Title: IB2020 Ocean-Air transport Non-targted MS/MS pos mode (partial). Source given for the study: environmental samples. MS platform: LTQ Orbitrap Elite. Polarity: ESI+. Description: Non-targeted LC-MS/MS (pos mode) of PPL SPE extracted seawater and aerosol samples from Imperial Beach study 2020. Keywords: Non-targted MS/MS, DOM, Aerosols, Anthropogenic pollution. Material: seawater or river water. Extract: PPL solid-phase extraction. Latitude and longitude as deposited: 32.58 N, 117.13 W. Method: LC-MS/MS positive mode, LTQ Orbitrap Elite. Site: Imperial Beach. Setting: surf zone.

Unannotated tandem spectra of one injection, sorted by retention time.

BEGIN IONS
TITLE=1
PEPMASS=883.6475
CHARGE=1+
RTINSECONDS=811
883.857 3
883.794 3
883.643 100
END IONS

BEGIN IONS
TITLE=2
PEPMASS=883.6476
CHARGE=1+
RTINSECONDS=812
883.857 4
883.794 4
883.643 100
END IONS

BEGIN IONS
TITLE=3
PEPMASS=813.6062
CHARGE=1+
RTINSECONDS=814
813.793 4
813.731 3
813.603 100
END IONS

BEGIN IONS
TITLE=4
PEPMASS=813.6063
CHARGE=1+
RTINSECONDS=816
813.794 4
813.731 4
813.603 100
END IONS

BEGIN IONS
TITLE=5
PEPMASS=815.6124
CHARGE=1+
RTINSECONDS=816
815.610 100
811.926 1
638.936 1
466.206 1
425.864 1
107.988 1
93.127 1
93.120 1
55.053 1
END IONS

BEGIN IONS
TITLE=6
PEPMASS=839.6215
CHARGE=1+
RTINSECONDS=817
839.618 100
227.200 2
END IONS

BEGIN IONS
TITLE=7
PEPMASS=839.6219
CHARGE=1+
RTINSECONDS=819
839.817 3
839.618 100
END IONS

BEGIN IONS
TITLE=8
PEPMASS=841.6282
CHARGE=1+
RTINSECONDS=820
841.624 100
813.894 1
740.525 1
671.230 1
657.525 1
599.158 1
524.383 1
491.071 1
414.853 2
387.831 1
END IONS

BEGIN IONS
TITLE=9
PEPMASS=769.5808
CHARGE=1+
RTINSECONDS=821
769.751 4
769.699 3
769.577 100
END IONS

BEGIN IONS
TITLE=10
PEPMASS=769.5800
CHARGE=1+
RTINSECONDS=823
769.576 100
END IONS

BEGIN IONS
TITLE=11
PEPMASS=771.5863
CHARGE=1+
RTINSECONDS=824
771.584 100
640.407 1
600.479 1
575.778 1
455.926 1
335.823 1
318.344 1
268.316 1
168.983 1
136.118 1
END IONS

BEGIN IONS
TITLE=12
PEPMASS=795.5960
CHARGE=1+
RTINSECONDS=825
795.593 100
227.200 5
END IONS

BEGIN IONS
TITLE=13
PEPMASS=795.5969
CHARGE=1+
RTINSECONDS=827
795.776 3
795.593 100
END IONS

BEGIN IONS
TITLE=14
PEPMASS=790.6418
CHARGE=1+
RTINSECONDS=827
310.281 16
309.278 91
228.203 12
227.200 100
END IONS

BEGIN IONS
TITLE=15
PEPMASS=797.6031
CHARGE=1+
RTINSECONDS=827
797.598 100
684.187 1
555.218 1
509.537 1
423.348 1
302.707 1
299.916 1
127.971 1
127.122 1
119.026 1
END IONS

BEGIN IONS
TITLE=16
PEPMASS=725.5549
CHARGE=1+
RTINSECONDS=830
725.664 3
725.551 100
END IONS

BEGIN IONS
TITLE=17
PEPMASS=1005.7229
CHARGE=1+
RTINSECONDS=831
1005.718 100
589.221 1
570.086 1
498.738 1
371.824 1
348.868 1
328.223 1
232.227 1
98.887 1
89.042 1
END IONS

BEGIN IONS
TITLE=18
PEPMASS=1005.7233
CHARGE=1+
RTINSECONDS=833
1005.718 100
934.478 2
929.338 2
807.339 2
540.455 2
450.789 2
309.277 4
157.861 2
149.986 2
106.082 2
END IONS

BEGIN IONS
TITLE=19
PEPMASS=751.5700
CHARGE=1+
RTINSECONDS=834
751.567 100
616.395 1
227.200 5
END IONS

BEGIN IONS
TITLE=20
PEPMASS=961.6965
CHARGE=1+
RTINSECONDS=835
961.692 100
940.377 2
616.507 2
562.308 3
445.358 2
410.098 2
390.846 2
310.283 2
137.953 2
116.927 2
END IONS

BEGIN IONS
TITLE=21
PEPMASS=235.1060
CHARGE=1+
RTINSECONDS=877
235.106 100
217.159 3
217.121 5
217.086 3
207.054 3
189.127 3
175.075 3
161.096 3
151.038 48
111.053 18
END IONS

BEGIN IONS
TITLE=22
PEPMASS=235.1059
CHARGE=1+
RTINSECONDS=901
235.105 100
217.121 5
217.083 3
189.126 3
189.090 3
179.107 3
175.111 3
175.074 3
151.038 47
111.053 16
END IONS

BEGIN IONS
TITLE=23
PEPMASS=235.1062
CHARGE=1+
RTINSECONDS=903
235.106 100
217.121 5
189.127 4
189.090 4
179.105 5
175.111 4
175.075 3
161.096 3
151.039 47
111.053 16
END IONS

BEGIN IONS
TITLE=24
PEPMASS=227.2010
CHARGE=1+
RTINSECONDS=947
227.199 100
209.164 8
207.842 1
199.110 2
199.074 1
164.079 1
147.974 1
123.986 1
114.090 1
100.111 5
END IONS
